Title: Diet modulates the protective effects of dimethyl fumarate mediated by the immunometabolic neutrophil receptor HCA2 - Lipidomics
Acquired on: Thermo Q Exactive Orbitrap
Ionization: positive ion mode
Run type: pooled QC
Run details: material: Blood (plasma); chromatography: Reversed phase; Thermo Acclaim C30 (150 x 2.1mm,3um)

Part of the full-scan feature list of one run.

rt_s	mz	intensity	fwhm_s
1313	273.257	4.2e6	11
1313	869.793	3.6e6	17
1313	313.288	3.6e6	11
1313	900.845	8.8e5	23
1316	1955.807	9.0e6	14
1316	1299.255	8.4e6	11
1316	993.938	7.7e6	11
1316	617.586	6.5e6	14
1316	369.327	5.1e6	17
1316	746.681	4.0e6	11
1316	895.809	4.0e6	17
1316	921.824	3.0e6	17
1316	998.912	1.7e6	17
1316	874.831	1.0e6	11
1318	647.574	6.5e6	11
1318	682.648	6.0e6	15
1318	1929.795	5.6e6	11
1318	2574.364	3.7e6	11
1318	939.831	3.2e6	29
1318	846.827	1.7e6	11
1318	688.605	1.4e6	12
1318	1157.042	1.2e6	20
1318	968.846	9.5e5	15
1321	908.864	1.4e7	12
1321	383.367	1.2e7	15
1321	876.801	9.8e6	12
1321	695.574	6.6e6	15
1321	874.786	6.4e6	12
1321	1911.760	4.6e6	9
1321	965.851	4.5e6	15
1321	900.802	4.4e6	12
1321	872.770	4.1e6	12
1321	1315.206	4.1e6	15
1321	1936.767	4.0e6	9
1321	1341.219	3.9e6	12
1321	898.785	3.8e6	12
1321	991.867	3.6e6	12
1321	848.771	2.9e6	12
1321	1962.773	2.9e6	9
1321	672.578	2.5e6	18
1321	1314.280	2.3e6	12
1321	1916.793	2.3e6	11
1321	896.771	2.3e6	15
1321	1290.208	2.2e6	12
1321	1338.204	2.2e6	12
1321	851.787	1.8e6	9
1321	1961.856	1.8e6	23
1321	1340.215	1.7e6	15
1321	687.604	1.6e6	9
1321	1297.163	1.3e6	15
1321	1323.178	1.1e6	15
1321	663.628	7.0e5	12
1321	1081.960	6.9e5	12
1324	645.619	6.0e6	15
1324	1312.190	5.4e6	15
1324	1012.927	4.7e6	15
1324	1286.176	4.7e6	12
1324	834.828	3.7e6	9
1324	860.844	3.5e6	12
1324	397.383	3.5e6	12
1324	1952.781	3.1e6	9
1324	968.901	2.5e6	18
1324	1977.797	2.0e6	9
1324	886.861	1.9e6	9
1324	656.634	1.9e6	12
1324	904.871	1.8e6	15
1328	944.902	1.0e7	15
1328	948.896	7.7e6	15
1328	974.912	6.7e6	15
1328	922.880	4.5e6	12
1328	1000.927	3.8e6	12
1328	970.917	3.6e6	15
1328	808.813	1.6e6	9
1328	953.851	1.4e6	9
1328	979.867	1.4e6	12
1328	865.800	1.1e6	12
1328	927.836	8.4e5	9
1328	1005.883	7.4e5	12
1328	928.880	7.2e5	12
1328	976.876	6.6e5	15
1330	866.856	1.0e7	11
1330	923.842	1.0e7	12
1330	871.811	8.8e6	11
1330	949.857	4.7e6	12
1330	552.508	7.2e5	11
1330	579.537	6.5e5	11
1330	1524.423	5.7e5	11
1330	1551.445	5.1e5	11
1330	1993.835	3.6e5	23
1330	880.823	3.5e5	17
1330	970.865	3.3e5	14
1333	621.618	7.3e6	15
1333	701.622	2.0e6	11
1333	1352.221	1.5e6	20
1333	848.844	9.6e5	14
1333	697.670	9.3e5	15
1333	874.860	8.4e5	14
1333	853.801	6.6e5	11
1333	1359.268	5.1e5	12
1333	944.849	5.1e5	14
1333	822.828	5.0e5	11
1333	1481.273	4.2e5	11
1333	1369.257	3.3e5	14
1333	1507.287	2.8e5	11
1336	936.898	8.1e6	14
1336	1014.944	5.9e6	11
1336	1349.282	5.3e6	11
1336	967.869	4.6e6	11
1336	1354.237	3.3e6	14
1336	993.884	3.2e6	14
1336	1979.819	1.8e6	20
1336	2006.848	1.6e6	11
1336	941.853	1.6e6	14
1336	1019.900	1.2e6	14
1336	911.843	8.9e5	11
1336	633.617	7.0e5	23
1339	1980.836	1.3e7	11
1339	1975.885	1.3e7	11
1339	670.651	7.3e6	11
1339	1306.244	6.4e6	8
1339	675.606	3.6e6	11
1339	1974.875	1.6e6	11
1339	906.887	1.3e6	11
1339	1954.806	1.1e6	23
1339	932.903	1.1e6	17
1339	1948.859	1.1e6	17
1339	880.871	1.1e6	14
1339	1040.960	9.4e5	19
1339	885.827	7.3e5	11
1339	996.934	6.0e5	19
1339	608.607	6.0e5	8
1339	958.919	5.9e5	11
1339	1348.191	5.4e5	19
1339	635.635	5.1e5	11
1339	937.858	3.5e5	14
1339	1001.888	3.1e5	14
1339	716.634	3.0e5	11
1342	1264.194	7.5e6	17
1342	976.929	3.8e6	13
1342	1002.945	2.0e6	13
1342	673.651	1.7e6	13
1342	862.861	1.4e6	11
1342	888.877	9.9e5	11
1342	1028.961	8.9e5	13
1342	1268.146	7.2e5	11
1342	929.890	5.5e5	18
1342	998.949	5.0e5	15
1342	1270.152	3.9e5	11
1342	383.332	3.7e5	172
1342	893.833	3.4e5	13
1342	894.838	3.2e5	11
1342	897.779	2.7e5	44
1344	946.920	6.1e6	13
1344	647.636	5.1e6	13
1344	951.875	3.1e6	14
1344	972.935	2.7e6	15
1344	950.914	2.3e6	13
1344	1212.996	8.4e5	10
1344	981.884	7.9e5	16
1344	836.845	7.4e5	21
1344	867.817	5.9e5	13
1344	955.869	5.7e5	13
1344	1994.851	5.4e5	17
1344	1007.901	5.3e5	15
1344	920.849	4.8e5	28
1344	841.801	4.7e5	10
1344	1339.290	4.0e5	11
1344	1578.474	3.4e5	16
1347	920.905	7.8e6	10
1347	621.621	6.6e6	12
1347	925.860	6.2e6	10
1347	977.890	1.3e6	17
1347	675.666	8.0e5	14
1347	903.879	7.4e5	10
1349	899.845	4.2e6	11
1349	894.890	3.7e6	9
1349	1016.964	3.3e6	13
1349	649.652	1.6e6	16
1349	1068.995	1.0e6	13
1349	876.875	2.9e5	11
1349	1074.954	2.6e5	14
1349	881.834	2.3e5	13
1351	990.948	5.4e6	10
1351	995.903	2.0e6	10
1351	1095.011	1.8e6	10
1351	1042.979	1.5e6	13
1351	1021.919	1.1e6	14
1351	1099.967	6.1e5	9
1351	1047.934	5.4e5	13
1351	960.939	2.7e5	15
1353	965.936	1.4e6	9
1353	969.889	7.3e5	9
1353	925.808	2.6e5	19
1355	939.878	5.4e5	11
1355	934.922	5.1e5	11
1357	1083.013	5.7e5	11
1357	1087.967	2.4e5	9
1359	1331.258	2.6e6	11
1359	1030.980	6.9e5	14
1359	1056.996	6.4e5	12
